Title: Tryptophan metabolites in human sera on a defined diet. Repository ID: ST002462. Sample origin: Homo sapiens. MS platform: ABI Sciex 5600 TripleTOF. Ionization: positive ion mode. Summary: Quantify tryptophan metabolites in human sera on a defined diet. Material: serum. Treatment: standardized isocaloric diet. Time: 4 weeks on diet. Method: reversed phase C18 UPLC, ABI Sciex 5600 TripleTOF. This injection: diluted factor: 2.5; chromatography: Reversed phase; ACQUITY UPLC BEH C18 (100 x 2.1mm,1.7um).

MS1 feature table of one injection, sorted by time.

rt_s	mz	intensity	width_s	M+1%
667	195.932	3.8e2	18	-
667	130.062	3.1e2	14	-
667	97.974	2.8e2	25	-
667	383.341	2.5e2	94	-
667	393.298	2.4e2	18	-
667	249.177	2.1e2	14	-
667	309.242	2.1e2	18	-
667	191.126	1.9e2	21	-
667	339.308	1.9e2	23	-
667	419.282	1.9e2	18	-
667	366.269	1.8e2	34	-
667	209.104	1.8e2	16	-
667	363.118	1.7e2	21	-
667	103.964	1.7e2	39	-
667	140.106	1.7e2	16	-
667	327.218	1.5e2	12	-
667	155.121	1.5e2	53	-
667	255.186	1.4e2	23	-
667	98.992	9.3e1	32	-
674	427.283	5.9e2	14	-
674	299.217	4.6e2	21	-
674	365.237	4.5e2	18	-
674	387.286	4.5e2	18	-
674	277.173	3.3e2	16	-
674	351.347	1.3e2	46	-
674	223.192	1.1e2	16	-
674	171.096	1.0e2	34	-
674	87.947	7.8e1	18	-
674	235.122	7.3e1	32	-
679	207.160	7.6e2	12	-
679	353.236	6.5e2	14	-
679	217.129	6.3e2	44	-
679	265.172	6.0e2	11	-
679	235.158	5.4e2	9	-
679	352.354	3.5e2	78	-
679	413.317	3.4e2	25	-
679	313.238	3.1e2	14	-
679	384.343	3.1e2	14	-
679	448.320	2.2e2	11	-
679	371.362	2.2e2	78	-
679	241.279	2.0e2	94	-
679	72.942	1.8e2	53	-
679	335.276	1.8e2	16	-
679	97.962	1.8e2	14	-
679	213.170	1.8e2	37	-
679	366.183	1.5e2	25	-
679	308.256	1.4e2	28	-
679	197.175	1.4e2	18	-
679	195.122	1.2e2	44	-
679	327.119	1.1e2	12	-
679	233.142	1.1e2	23	-
679	203.074	1.1e2	28	-
679	129.081	1.1e2	32	-
679	61.011	1.0e2	41	-
679	101.972	1.0e2	53	-
679	84.051	9.5e1	51	-
679	104.017	8.7e1	37	-
679	85.001	8.5e1	62	-
679	110.069	8.2e1	60	-
679	222.172	7.2e1	14	-
679	151.128	6.4e1	21	-
681	149.038	8.6e2	11	-
681	124.976	8.0e2	60	-
681	117.945	7.5e2	18	-
681	352.288	6.7e2	16	-
681	237.174	5.5e2	14	-
681	89.947	5.3e2	16	-
681	267.189	5.1e2	11	-
681	173.096	4.7e2	18	-
681	300.179	4.5e2	25	-
681	115.974	4.5e2	32	-
681	128.963	3.9e2	14	-
681	301.179	3.8e2	18	-
681	159.980	3.7e2	14	-
681	220.136	3.6e2	14	-
681	354.240	3.6e2	14	-
681	295.186	3.6e2	18	-
681	136.074	3.4e2	44	-
681	273.199	3.3e2	37	-
681	118.097	3.2e2	32	-
681	234.119	3.2e2	9	-
681	109.110	3.2e2	11	-
681	208.967	3.0e2	16	-
681	367.218	3.0e2	21	-
681	291.192	2.7e2	23	-
681	213.135	2.7e2	32	-
681	299.270	2.6e2	28	-
681	243.913	2.6e2	14	-
681	149.109	2.3e2	14	-
681	136.125	2.3e2	21	-
681	239.188	2.3e2	32	-
681	167.124	2.1e2	11	-
681	297.167	2.1e2	14	-
681	381.235	2.0e2	32	-
681	376.314	2.0e2	14	-
681	353.360	2.0e2	41	-
681	221.139	1.9e2	30	-
681	465.505	1.9e2	23	-
681	141.005	1.9e2	18	-
681	426.306	1.8e2	12	-
681	211.192	1.8e2	12	-
681	181.138	1.8e2	21	-
681	267.152	1.7e2	30	-
681	446.186	1.7e2	14	-
681	183.122	1.6e2	18	-
681	351.260	1.6e2	21	-
681	336.169	1.6e2	39	-
681	95.093	1.5e2	28	-
681	155.097	1.5e2	21	-
681	363.224	1.5e2	44	-
681	125.977	1.5e2	32	-
681	274.125	1.4e2	23	-
681	381.270	1.4e2	14	-
681	207.195	1.2e2	21	-
681	99.957	1.1e2	34	-
681	119.097	9.5e1	48	-
681	101.949	7.0e1	30	-
683	343.250	8.6e2	11	-
683	354.303	5.2e2	25	-
683	373.315	3.9e2	7	-
683	139.125	2.9e2	16	-
683	315.214	2.8e2	16	-
683	61.043	2.6e2	21	-
683	367.315	2.4e2	23	-
683	71.934	1.9e2	57	-
683	123.066	1.2e2	28	-
683	366.329	1.1e2	14	-
685	337.294	6.0e2	16	-
685	126.974	5.1e2	28	-
685	348.256	4.8e2	18	-
685	317.184	3.0e2	21	-
685	269.205	2.8e2	21	-
685	259.220	2.6e2	18	-
685	129.065	2.4e2	18	-
685	234.007	2.1e2	28	-
688	433.330	6.4e2	23	23
688	281.205	4.0e2	28	-
688	359.248	3.0e2	21	-
688	428.376	2.2e2	18	-
692	387.283	7.0e2	21	-
692	382.329	1.5e2	16	-
692	339.305	1.0e2	14	-
692	289.209	8.5e1	14	-
692	281.169	7.8e1	18	-
695	329.272	8.9e2	9	-
695	236.966	2.9e2	37	-
695	117.971	2.9e2	11	-
695	297.295	2.9e2	25	-
695	425.270	2.3e2	18	-
695	333.208	1.3e2	18	-
695	113.045	1.3e2	18	-
695	157.101	9.0e1	37	-
697	323.187	8.1e2	9	-
697	432.364	7.5e2	9	-
697	431.316	5.9e2	18	-
697	332.259	5.5e2	53	-
697	350.275	5.0e2	14	-
697	383.289	2.0e2	16	-
697	223.157	1.2e2	80	-
697	455.379	1.1e2	16	-
697	235.158	8.8e1	14	-
697	123.110	7.7e1	51	-
699	171.118	4.2e2	14	-
699	156.982	2.2e2	9	-
699	132.077	2.0e2	18	-
699	141.002	1.3e2	14	-
702	268.220	8.5e2	9	-
702	175.167	5.0e2	14	-
702	413.320	3.9e2	32	-
702	351.222	3.6e2	14	-
702	153.142	3.3e2	12	-
702	477.364	2.7e2	34	-
702	353.292	2.5e2	21	-
702	367.261	1.9e2	34	-
702	378.289	1.8e2	30	-
702	395.379	1.3e2	32	-
702	147.130	1.1e2	30	-
702	370.303	1.0e2	37	-
702	137.110	9.4e1	28	-
702	144.116	5.9e1	18	-
704	211.156	4.9e2	14	-
704	237.175	3.7e2	14	-
704	266.202	3.0e2	9	-
704	268.135	2.6e2	25	-
704	165.107	1.8e2	30	-
706	335.224	7.3e2	9	-
706	80.055	4.7e2	69	-
706	400.306	1.3e2	16	-
708	410.280	7.4e2	11	-
708	297.298	6.9e2	16	-
708	399.377	6.0e2	14	-
708	292.222	5.1e2	7	-
708	108.090	4.7e2	14	-
708	239.264	3.9e2	14	-
708	475.346	3.3e2	11	-
708	379.294	3.2e2	11	-
708	307.190	2.9e2	11	-
708	97.964	2.5e2	16	-
708	249.174	2.1e2	28	-
708	430.837	2.1e2	16	-
